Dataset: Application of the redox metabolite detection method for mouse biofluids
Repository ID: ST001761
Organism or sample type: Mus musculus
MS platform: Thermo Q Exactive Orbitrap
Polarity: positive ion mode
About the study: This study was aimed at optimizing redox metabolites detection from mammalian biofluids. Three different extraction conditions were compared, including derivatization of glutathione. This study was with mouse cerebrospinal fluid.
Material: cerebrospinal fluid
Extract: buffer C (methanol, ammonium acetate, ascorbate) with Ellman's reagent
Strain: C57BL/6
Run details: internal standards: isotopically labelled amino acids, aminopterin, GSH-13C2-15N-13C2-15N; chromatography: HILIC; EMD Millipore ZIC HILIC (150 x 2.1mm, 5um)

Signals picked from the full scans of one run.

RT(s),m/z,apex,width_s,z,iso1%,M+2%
284,759.220,2.4e4,35,-,-,-
284,780.705,2.2e4,10,-,-,-
285,903.819,8.3e4,56,-,-,-
285,904.829,7.6e4,78,-,-,-
285,477.950,4.7e4,19,-,-,-
285,141.139,3.9e4,19,-,-,-
285,612.181,3.3e4,177,-,-,-
285,712.643,2.9e4,72,-,-,-
285,334.337,2.7e4,28,-,-,-
285,461.272,2.5e4,15,-,-,-
285,235.154,2.4e4,9,-,-,-
285,247.227,2.4e4,10,-,-,-
285,766.689,2.3e4,25,-,-,-
285,126.091,2.2e4,16,-,-,-
285,227.175,2.1e4,10,-,-,-
287,451.936,6.0e4,41,-,-,-
287,846.903,5.7e4,32,-,-,-
287,535.264,4.5e4,250,-,-,-
287,452.928,4.2e4,49,-,-,-
287,879.817,3.5e4,72,-,-,-
287,256.175,2.9e4,22,-,-,-
287,629.553,2.3e4,12,-,-,-
288,74.098,4.5e4,18,-,-,-
288,91.054,2.5e4,24,-,-,-
290,319.284,2.7e4,59,-,-,-
291,193.083,1.2e5,21,-,-,-
291,851.786,3.9e4,54,-,-,-
291,362.211,3.6e4,74,-,-,-
291,422.383,3.2e4,25,-,-,-
291,109.101,2.8e4,9,-,-,-
291,118.086,2.4e4,10,-,-,-
291,604.056,2.4e4,7,-,-,-
291,682.595,2.3e4,13,-,-,-
291,150.120,2.1e4,12,-,-,-
293,300.201,3.7e4,44,-,-,-
293,214.253,3.4e4,108,-,-,-
293,237.169,3.3e4,224,-,-,-
293,160.120,2.5e4,51,-,-,-
294,298.346,5.1e4,208,-,-,-
294,178.118,4.0e4,15,-,-,-
294,175.116,3.6e4,15,-,-,-
294,118.065,3.6e4,29,-,-,-
294,114.073,3.2e4,12,-,-,-
294,834.752,2.5e4,32,-,-,-
296,111.081,1.2e5,19,-,-,-
296,213.098,9.5e4,59,-,-,-
296,140.079,6.4e4,22,-,-,-
296,388.393,5.0e4,111,-,-,-
296,199.116,4.7e4,16,-,-,-
296,139.075,3.4e4,94,-,-,-
296,445.119,2.6e4,18,-,-,-
296,74.060,2.3e4,13,-,-,-
297,103.054,3.3e4,16,-,-,-
297,862.783,2.4e4,25,-,-,-
297,223.063,2.3e4,16,-,-,-
299,176.105,5.3e4,19,-,-,-
299,158.090,5.2e4,19,-,-,-
299,572.084,3.4e4,15,-,-,-
299,415.098,3.4e4,18,-,-,-
299,113.034,3.0e4,15,-,-,-
299,410.186,3.0e4,24,-,-,-
299,166.107,2.7e4,13,-,-,-
299,358.200,2.0e4,12,-,-,-
300,308.117,1.2e5,37,-,-,-
300,466.907,6.4e4,86,-,-,-
300,301.139,5.3e4,22,-,-,-
300,154.097,3.9e4,29,-,-,-
300,159.157,3.8e4,63,-,-,-
300,794.720,3.5e4,90,-,-,-
300,657.584,2.8e4,15,-,-,-
300,141.139,2.4e4,46,-,-,-
300,278.268,2.2e4,12,-,-,-
300,361.221,2.2e4,15,-,-,-
300,449.293,1.9e4,13,-,-,-
302,824.767,3.5e4,83,-,-,-
303,279.180,2.9e4,10,-,-,-
303,128.071,2.9e4,25,-,-,-
303,823.755,2.8e4,19,-,-,-
305,796.736,3.7e4,80,-,-,-
305,107.070,3.3e4,56,-,-,-
305,229.154,3.2e4,19,-,-,-
305,169.085,2.9e4,21,-,-,-
305,906.842,2.9e4,77,-,-,-
305,490.400,2.7e4,18,-,-,-
305,595.956,2.2e4,9,-,-,-
306,436.931,1.1e5,50,1,21,-
306,408.971,2.9e4,13,-,-,-
306,236.113,2.5e4,10,-,-,-
307,875.787,3.5e4,22,-,-,-
307,185.165,3.5e4,106,-,-,-
307,193.159,2.6e4,34,-,-,-
307,168.138,2.1e4,19,-,-,-
309,308.619,4.6e4,31,-,-,-
309,905.833,3.9e4,102,-,-,-
309,932.858,3.6e4,37,-,-,-
309,852.796,2.7e4,29,-,-,-
309,203.143,2.5e4,31,-,-,-
310,496.938,6.0e4,60,-,-,-
310,656.581,4.6e4,105,-,-,-
310,170.117,3.4e4,65,-,-,-
